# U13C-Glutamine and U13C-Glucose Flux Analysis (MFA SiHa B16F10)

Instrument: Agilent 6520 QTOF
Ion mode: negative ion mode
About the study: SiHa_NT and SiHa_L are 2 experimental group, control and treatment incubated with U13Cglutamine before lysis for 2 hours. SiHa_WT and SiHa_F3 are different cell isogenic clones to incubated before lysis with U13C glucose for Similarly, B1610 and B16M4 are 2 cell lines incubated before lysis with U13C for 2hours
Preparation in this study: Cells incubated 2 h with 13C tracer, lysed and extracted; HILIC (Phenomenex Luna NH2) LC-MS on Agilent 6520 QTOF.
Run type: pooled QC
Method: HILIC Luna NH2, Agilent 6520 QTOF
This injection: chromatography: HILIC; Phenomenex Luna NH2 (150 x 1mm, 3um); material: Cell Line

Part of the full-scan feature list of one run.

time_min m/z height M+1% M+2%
2.69 349.076 1.2e3 - -
2.69 626.354 1.2e3 - -
2.71 484.132 1.9e3 - -
2.73 757.392 1.2e3 - -
2.74 248.973 4.0e3 - -
2.76 449.293 1.6e3 41 -
2.78 284.038 1.5e3 - -
2.78 390.160 1.3e3 - -
2.79 285.044 4.1e3 21 -
2.79 361.007 3.8e3 - -
2.79 292.891 2.3e3 - -
2.79 463.305 2.0e3 42 -
2.79 336.898 1.7e3 - -
2.79 325.028 1.3e3 - -
2.81 505.355 2.5e3 - -
2.81 491.338 1.5e3 - -
2.83 367.027 3.3e3 - -
2.84 194.906 1.7e3 - -
2.84 413.127 1.7e3 - -
2.84 569.365 1.4e3 - -
2.84 290.056 1.3e3 - -
2.84 112.052 1.2e3 - -
2.86 666.059 1.5e3 - -
2.86 227.031 1.3e3 - -
2.86 345.123 1.3e3 - -
2.88 413.132 1.6e3 - -
2.89 399.118 3.0e3 - -
2.89 377.267 1.3e3 - -
2.89 366.027 1.2e3 - -
2.89 219.045 1.2e3 - -
2.91 562.375 2.1e3 - -
2.91 588.439 1.4e3 - -
2.91 247.044 1.4e3 - -
2.93 381.157 1.6e3 - -
2.93 258.921 1.4e3 - -
2.94 381.228 2.6e3 - -
2.94 745.549 1.8e3 - -
2.94 548.362 1.7e3 - -
2.94 534.347 1.7e3 - -
2.94 339.111 1.2e3 - -
2.96 490.351 2.3e3 - -
2.96 746.551 1.6e3 - -
2.96 615.454 1.2e3 - -
2.98 489.279 2.6e3 - -
2.98 263.005 1.2e3 - -
2.98 659.509 1.2e3 - -
2.99 841.507 1.6e3 65 -
2.99 404.146 1.4e3 - -
2.99 245.079 1.3e3 - -
2.99 476.106 1.2e3 - -
3.01 395.249 2.2e3 - -
3.01 433.140 1.7e3 - -
3.01 439.272 1.7e3 - -
3.03 464.288 3.8e3 - -
3.03 791.487 3.2e3 - -
3.03 335.224 2.7e3 - -
3.03 287.004 1.6e3 - -
3.03 506.319 1.5e3 - -
3.03 685.526 1.5e3 61 -
3.03 871.528 1.3e3 - -
3.04 614.453 2.2e3 - -
3.04 475.284 1.3e3 - -
3.06 351.220 2.5e3 26 -
3.06 843.517 1.9e3 72 -
3.06 818.508 1.7e3 - -
3.08 425.257 2.5e3 - -
3.08 469.284 1.7e3 - -
3.09 381.231 4.2e3 24 -
3.09 288.054 2.5e3 - -
3.09 792.494 1.8e3 - -
3.09 529.304 1.6e3 - -
3.09 411.241 1.3e3 - -
3.09 389.309 1.3e3 - -
3.11 294.181 3.2e3 - -
3.11 817.502 3.1e3 - -
3.11 762.552 2.0e3 - -
3.11 323.187 2.0e3 - -
3.11 736.534 1.7e3 - -
3.11 429.078 1.6e3 - -
3.11 275.108 1.4e3 - -
3.11 295.174 1.2e3 - -
3.11 483.308 1.2e3 - -
3.13 409.233 1.9e3 - -
3.13 310.174 1.9e3 - -
3.13 177.045 1.6e3 - -
3.14 298.990 2.5e3 - -
3.14 845.532 2.2e3 - -
3.14 441.256 1.7e3 - -
3.14 216.040 1.4e3 - -
3.16 467.306 4.2e3 26 -
3.16 250.145 1.7e3 - -
3.16 281.106 1.4e3 - -
3.16 474.357 1.2e3 45 -
3.18 397.226 3.8e3 - -
3.18 743.487 3.6e3 55 -
3.18 524.278 3.3e3 - -
3.18 349.207 2.8e3 - -
3.18 502.292 2.7e3 45 -
3.18 437.279 2.4e3 - -
3.18 288.051 2.3e3 - -
